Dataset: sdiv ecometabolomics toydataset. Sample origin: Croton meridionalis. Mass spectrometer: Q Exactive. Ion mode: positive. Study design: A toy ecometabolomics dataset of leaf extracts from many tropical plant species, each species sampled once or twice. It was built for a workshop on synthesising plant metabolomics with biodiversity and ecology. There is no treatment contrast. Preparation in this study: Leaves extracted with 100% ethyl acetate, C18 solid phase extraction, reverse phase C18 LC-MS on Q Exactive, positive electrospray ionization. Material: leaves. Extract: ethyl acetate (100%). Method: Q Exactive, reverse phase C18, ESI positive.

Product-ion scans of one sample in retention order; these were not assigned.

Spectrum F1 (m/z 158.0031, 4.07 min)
56.9658=3
63.0031=4
70.9814=4
78.9979=27
97.0083=36
106.9926=59
116.0057=10
125.0029=100

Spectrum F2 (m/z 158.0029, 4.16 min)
56.9657=3
63.0030=3
70.9813=4
78.9978=22
97.0081=33
106.9924=51
116.0056=9
125.0027=100

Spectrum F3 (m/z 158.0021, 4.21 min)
56.9655=3
60.9870=2
63.0027=3
70.9810=3
78.9974=23
97.0077=37
106.9919=56
116.0051=7
125.0022=100

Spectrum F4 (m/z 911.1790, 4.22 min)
95.0493=5
105.0335=100
123.0437=21
141.0095=2
165.0540=2
227.0690=4
407.0648=3
409.1263=4
467.0846=50

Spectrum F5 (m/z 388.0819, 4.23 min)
95.0491=6
105.0334=100
106.0368=51
115.0122=2
143.0065=22
144.0099=10
165.0692=3
166.0730=4
167.0800=4
247.0319=4
248.0354=10
266.0463=4
388.0826=11

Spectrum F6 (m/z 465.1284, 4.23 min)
95.0493=7
105.0334=100
106.0367=18
123.0437=14
141.0093=2
143.0066=6
144.0102=2
166.0745=2
179.0009=2
197.0112=3
227.0687=2
247.0318=3
248.0353=3
388.0823=11
409.1256=3

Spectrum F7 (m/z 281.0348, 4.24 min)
53.0392=2
56.9654=2
74.9313=45
95.0492=10
98.9754=12
105.0334=100
106.0366=2
116.9857=5
123.0438=19
133.0642=8
141.0095=4
152.9441=13
170.9546=32
176.9885=2
179.0006=4
188.9650=14
194.9987=6
197.0105=4
213.0960=2
231.1067=3
234.9492=4
257.0140=6
257.9659=4

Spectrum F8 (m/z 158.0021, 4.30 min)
56.9658=3
63.0031=3
70.9813=4
78.9978=24
97.0082=34
106.9925=56
116.0057=9
125.0028=100

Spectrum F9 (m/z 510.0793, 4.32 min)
95.0494=4
105.0339=100
123.0443=20
193.0261=35
255.0418=16
282.0282=2
283.0368=8
314.0545=26
342.0508=3
378.8668=3
378.9064=3
409.1279=15

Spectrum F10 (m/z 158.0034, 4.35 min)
56.9658=3
63.0030=3
70.9813=5
78.9978=24
97.0082=36
106.9924=58
116.0056=8
125.0027=100

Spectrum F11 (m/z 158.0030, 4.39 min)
56.9657=3
63.0030=3
70.9813=3
78.9977=22
97.0081=35
106.9924=53
116.0056=8
125.0027=100

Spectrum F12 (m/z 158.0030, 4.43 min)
56.9658=4
63.0031=3
70.9814=4
78.9978=23
97.0082=34
106.9925=52
116.0056=10
125.0028=100

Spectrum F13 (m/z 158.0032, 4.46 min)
56.9657=3
63.0030=3
70.9812=4
78.9977=23
97.0081=36
106.9924=53
116.0055=9
125.0027=100

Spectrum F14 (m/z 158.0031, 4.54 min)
56.9658=4
63.0031=3
70.9814=4
78.9979=23
97.0083=36
106.9926=51
116.0058=9
125.0030=100

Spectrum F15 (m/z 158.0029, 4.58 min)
56.9657=3
63.0030=3
70.9813=4
78.9977=23
97.0081=34
106.9924=52
116.0056=8
125.0027=100

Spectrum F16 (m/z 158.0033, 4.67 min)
56.9658=3
63.0031=3
70.9813=4
78.9978=21
86.0043=2
97.0082=35
106.9924=55
116.0056=9
125.0028=100

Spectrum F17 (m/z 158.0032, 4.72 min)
56.9658=4
63.0031=3
70.9814=4
78.9979=21
97.0083=35
106.9926=49
116.0058=10
125.0029=100

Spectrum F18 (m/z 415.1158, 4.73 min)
56.9660=3
57.9996=2
67.0553=4
93.0710=3
105.0343=29
119.0857=4
125.9071=3
271.1178=4
293.0789=100
293.1101=5
333.1738=37
337.1992=16
351.1847=98
355.0957=27
355.2067=16
369.1950=21
415.1175=9

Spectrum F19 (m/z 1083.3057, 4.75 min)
95.0499=5
105.0341=100
123.0444=5
227.0707=4
249.0527=20
371.0894=2
431.1095=3
493.1266=15
553.1480=78

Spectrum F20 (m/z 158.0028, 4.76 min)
56.9658=4
63.0031=4
70.9813=5
78.9978=27
97.0081=38
106.9924=59
116.0056=8
125.0027=100

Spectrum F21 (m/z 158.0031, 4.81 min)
56.9658=4
63.0031=3
70.9814=4
78.9979=21
97.0083=36
106.9925=49
116.0057=9
125.0029=100

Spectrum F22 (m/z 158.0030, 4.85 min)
56.9657=4
63.0031=3
70.9813=5
78.9978=23
97.0082=36
106.9925=48
116.0057=10
125.0028=100

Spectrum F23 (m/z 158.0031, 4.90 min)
56.9658=3
58.0661=2
63.0031=4
70.9813=4
78.9978=21
97.0082=35
106.9925=47
116.0056=10
125.0028=100

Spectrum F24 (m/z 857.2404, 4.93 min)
95.0496=9
105.0339=100
123.0442=13
199.0752=4
227.0701=9
857.2397=25

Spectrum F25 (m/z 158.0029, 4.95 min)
56.9659=4
58.0663=2
63.0032=2
70.9815=4
78.9980=19
97.0084=36
106.9927=43
116.0059=11
125.0031=100

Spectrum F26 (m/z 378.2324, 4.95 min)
56.9659=7
189.0066=2
319.1952=64
337.1719=4
337.2056=100
355.2164=18

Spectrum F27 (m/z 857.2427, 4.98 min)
72.0360=3
73.8888=3
95.0500=8
105.0341=100
111.0439=4
123.0443=14
126.9942=3
227.0696=13
306.0216=4
843.5610=4
857.2380=31

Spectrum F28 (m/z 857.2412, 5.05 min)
95.0497=8
105.0340=100
123.0443=11
199.0757=3
227.0702=8
249.0525=4
311.0887=5
797.2200=2
857.2409=30

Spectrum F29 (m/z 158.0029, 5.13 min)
56.9658=5
58.0661=3
63.0031=3
70.9813=4
78.9978=20
97.0082=38
106.9925=43
116.0057=10
125.0028=100

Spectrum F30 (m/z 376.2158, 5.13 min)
56.9657=4
335.1892=33
353.1999=100
371.2106=46
